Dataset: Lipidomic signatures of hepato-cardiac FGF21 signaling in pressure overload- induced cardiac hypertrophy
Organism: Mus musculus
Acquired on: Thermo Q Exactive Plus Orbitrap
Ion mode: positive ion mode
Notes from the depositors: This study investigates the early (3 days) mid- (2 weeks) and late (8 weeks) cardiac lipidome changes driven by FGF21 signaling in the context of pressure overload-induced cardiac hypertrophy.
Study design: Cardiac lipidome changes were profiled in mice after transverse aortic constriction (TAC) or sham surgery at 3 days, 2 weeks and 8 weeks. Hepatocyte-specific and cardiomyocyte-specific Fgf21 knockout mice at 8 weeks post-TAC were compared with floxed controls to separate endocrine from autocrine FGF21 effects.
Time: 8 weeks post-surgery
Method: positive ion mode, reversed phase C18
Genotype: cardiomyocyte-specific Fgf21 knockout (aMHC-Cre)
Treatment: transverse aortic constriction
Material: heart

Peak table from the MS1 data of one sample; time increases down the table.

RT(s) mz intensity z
1129 272.2220 2.8e6 -
1129 572.4377 2.7e6 -
1129 704.5166 2.7e6 -
1129 748.5429 2.2e6 -
1129 266.1387 1.2e6 -
1129 571.4149 1.0e6 -
1129 245.1942 9.4e5 -
1131 252.2071 6.2e6 -
1131 557.3992 2.1e6 1
1131 239.1948 2.1e6 -
1131 236.1651 2.0e6 -
1131 160.0759 1.4e6 -
1131 271.2017 1.2e6 -
1131 310.2240 9.9e5 -
1131 203.1183 9.6e5 -
1131 213.1680 9.5e5 -
1133 252.1231 3.5e6 -
1133 320.2809 1.3e6 -
1133 150.0916 1.2e6 -
1133 281.2223 1.0e6 -
1134 176.1437 2.2e7 1
1134 220.1699 4.5e6 -
1134 257.1861 3.4e6 -
1134 156.1025 1.7e6 -
1134 240.2152 1.2e6 -
1136 237.1600 2.4e7 1
1136 270.2176 1.3e7 1
1136 261.1962 9.9e6 -
1136 284.2333 9.4e6 -
1136 263.2119 5.2e6 -
1136 306.2289 4.0e6 -
1136 249.1963 3.1e6 -
1136 253.1548 3.0e6 -
1136 258.1814 2.6e6 -
1136 298.2489 2.6e6 -
1136 297.2173 2.2e6 -
1136 267.1704 2.1e6 -
1136 295.2016 1.9e6 -
1136 281.1860 1.5e6 -
1136 265.1548 1.3e6 -
1136 162.0916 1.1e6 -
1136 290.1864 1.1e6 -
1136 285.1809 1.0e6 -
1136 283.2017 9.6e5 -
1138 236.1759 9.2e7 1
1138 217.1702 2.7e7 1
1138 256.2020 2.4e7 1
1138 277.2024 2.2e7 1
1138 332.3312 2.0e7 1
1138 179.1181 1.5e7 1
1138 241.1911 1.2e7 1
1138 199.1808 1.1e7 1
1138 360.3626 7.3e6 -
1138 233.1651 7.2e6 -
1138 237.1961 7.1e6 -
1138 230.1501 6.6e6 -
1138 293.2223 6.3e6 -
1138 283.2492 5.8e6 -
1138 308.2332 5.0e6 -
1138 243.1705 4.3e6 -
1138 231.1858 4.2e6 -
1138 244.1658 4.2e6 -
1138 306.2177 4.0e6 -
1138 282.1812 3.9e6 -
1138 215.1393 3.7e6 -
1138 208.1335 3.4e6 -
1138 294.2176 3.3e6 -
1138 192.1233 2.9e6 -
1138 284.2444 2.8e6 -
1138 218.1543 2.7e6 -
1138 260.1759 2.6e6 -
1138 191.1398 2.5e6 -
1138 296.1969 2.5e6 -
1138 268.1656 2.4e6 -
1138 254.1863 2.3e6 -
1138 304.2999 2.2e6 -
1138 309.2285 2.1e6 -
1138 275.2119 1.8e6 -
1138 239.1391 1.8e6 -
1138 187.1443 1.5e6 -
1138 291.2068 1.5e6 -
1138 320.2333 1.5e6 -
1138 322.2126 1.2e6 -
1139 222.1604 1.6e8 1
1139 163.1232 9.4e7 1
1139 211.1807 3.9e7 1
1139 176.1186 3.3e7 1
1139 165.1389 2.1e7 1
1139 195.1495 1.8e7 1
1139 242.1864 1.6e7 1
1139 151.1232 1.5e7 1
1139 160.1123 1.3e7 1
1139 238.1551 1.2e7 1
1139 161.1075 1.2e7 1
1139 174.1280 1.2e7 1
1139 193.1338 1.2e7 1
1139 211.1444 1.1e7 1
1139 284.3311 1.0e7 -
1139 180.1498 9.8e6 -
1139 254.2227 9.3e6 -
